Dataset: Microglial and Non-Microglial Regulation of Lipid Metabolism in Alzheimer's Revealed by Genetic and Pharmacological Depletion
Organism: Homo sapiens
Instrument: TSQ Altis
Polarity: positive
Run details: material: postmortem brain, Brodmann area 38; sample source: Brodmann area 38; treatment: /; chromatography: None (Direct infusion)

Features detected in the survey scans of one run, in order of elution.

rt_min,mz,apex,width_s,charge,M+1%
0.03,378.2,1.3e5,5,-,-
0.03,390.2,1.1e5,3,-,-
0.04,558.6,1.1e5,4,-,-
0.05,432.1,1.3e5,6,-,-
0.07,594.0,1.2e5,4,-,-
0.07,554.0,8.9e4,6,-,-
0.08,256.1,7.5e4,5,-,-
0.08,594.7,5.1e4,5,-,-
0.09,489.3,8.1e4,6,-,-
0.09,400.7,7.2e4,3,-,-
0.09,272.1,6.2e4,3,-,-
0.09,579.8,4.2e4,7,-,-
0.11,222.1,1.1e5,6,-,-
0.11,556.2,9.7e4,6,-,-
0.11,475.9,7.8e4,5,-,-
0.11,476.4,4.7e4,3,-,-
0.12,453.2,1.3e5,3,-,-
0.12,414.2,1.3e5,2,-,-
0.12,559.4,8.5e4,6,-,-
0.12,531.8,7.5e4,6,-,-
0.12,256.5,3.3e4,6,-,-
0.13,439.5,8.0e4,4,-,-
0.13,459.2,5.8e4,5,-,-
0.13,539.6,2.7e4,8,-,-
0.15,555.6,1.2e5,3,-,-
0.15,419.1,1.1e5,6,-,-
0.15,566.8,9.1e4,3,-,-
0.15,478.4,3.0e4,8,-,-
0.16,595.1,1.3e5,3,-,-
0.16,498.2,1.3e5,4,-,-
0.16,470.2,1.2e5,3,-,-
0.16,458.3,9.6e4,4,-,-
0.16,447.2,8.0e4,3,-,-
0.16,364.1,7.4e4,5,-,-
0.16,526.0,5.2e4,5,-,-
0.16,402.7,3.0e4,12,-,-
0.16,456.6,2.9e4,10,-,-
0.17,386.1,1.2e5,3,-,-
0.17,433.1,1.1e5,3,-,-
0.17,396.2,1.1e5,4,-,-
0.17,471.4,9.9e4,6,-,-
0.17,435.1,9.5e4,3,-,-
0.17,521.5,9.5e4,6,-,-
0.17,357.3,7.1e4,6,-,-
0.17,424.8,3.9e4,2,-,-
0.17,443.4,1.9e4,9,-,-
0.19,397.1,1.3e5,3,-,-
0.19,314.1,1.1e5,3,-,-
0.19,428.5,9.9e4,5,-,-
0.19,358.1,7.8e4,5,-,-
0.19,490.1,6.9e4,3,-,-
0.19,589.7,6.5e4,5,-,-
0.19,525.0,4.8e4,6,-,-
0.19,354.1,4.6e4,6,-,-
0.19,444.2,3.8e4,7,-,-
0.19,387.6,2.6e4,12,-,-
0.19,453.8,1.9e4,4,-,-
0.21,451.2,1.2e5,5,-,-
0.21,416.7,5.3e4,14,-,-
0.21,493.9,2.4e4,5,-,-
0.23,431.1,1.3e5,3,-,-
0.23,442.2,1.2e5,6,-,-
0.23,553.9,8.1e4,6,-,-
0.23,455.0,4.4e4,2,-,-
0.23,498.8,2.8e4,5,-,-
0.24,386.1,1.1e5,4,-,-
0.24,527.9,1.0e5,2,-,-
0.24,481.3,9.5e4,3,-,-
0.24,388.2,8.8e4,5,-,-
0.24,461.1,8.5e4,10,-,-
0.24,528.7,6.9e4,4,-,-
0.24,256.6,6.8e4,6,-,-
0.24,570.9,4.5e4,10,-,-
0.24,537.8,4.0e4,3,-,-
0.24,340.4,3.6e4,9,-,-
0.24,491.0,1.7e4,8,-,-
0.25,460.2,1.2e5,3,-,-
0.25,569.0,7.5e4,5,-,-
0.25,572.6,6.9e4,6,-,-
0.25,540.4,3.3e4,6,-,-
0.27,308.2,8.5e4,3,-,-
0.27,488.2,8.3e4,6,-,-
0.27,461.8,7.6e4,5,-,-
0.27,451.7,1.9e4,7,-,-
0.27,492.9,1.4e4,6,-,-
0.28,358.1,1.1e5,3,1,20
0.28,453.2,8.0e4,5,-,-
0.28,354.7,2.2e4,7,-,-
0.29,454.3,1.1e5,7,-,-
0.29,377.9,7.2e4,6,-,-
0.29,455.2,7.0e4,4,1,36
0.29,208.1,6.8e4,3,-,-
0.29,458.3,3.5e4,3,-,-
0.31,473.3,1.2e5,3,-,-
0.31,570.3,1.0e5,5,-,-
0.31,460.2,6.9e4,4,-,-
0.31,424.9,6.7e4,4,-,-
0.31,500.7,5.8e4,5,-,-
0.31,552.7,5.6e4,13,-,-
0.31,423.7,3.7e4,6,-,-
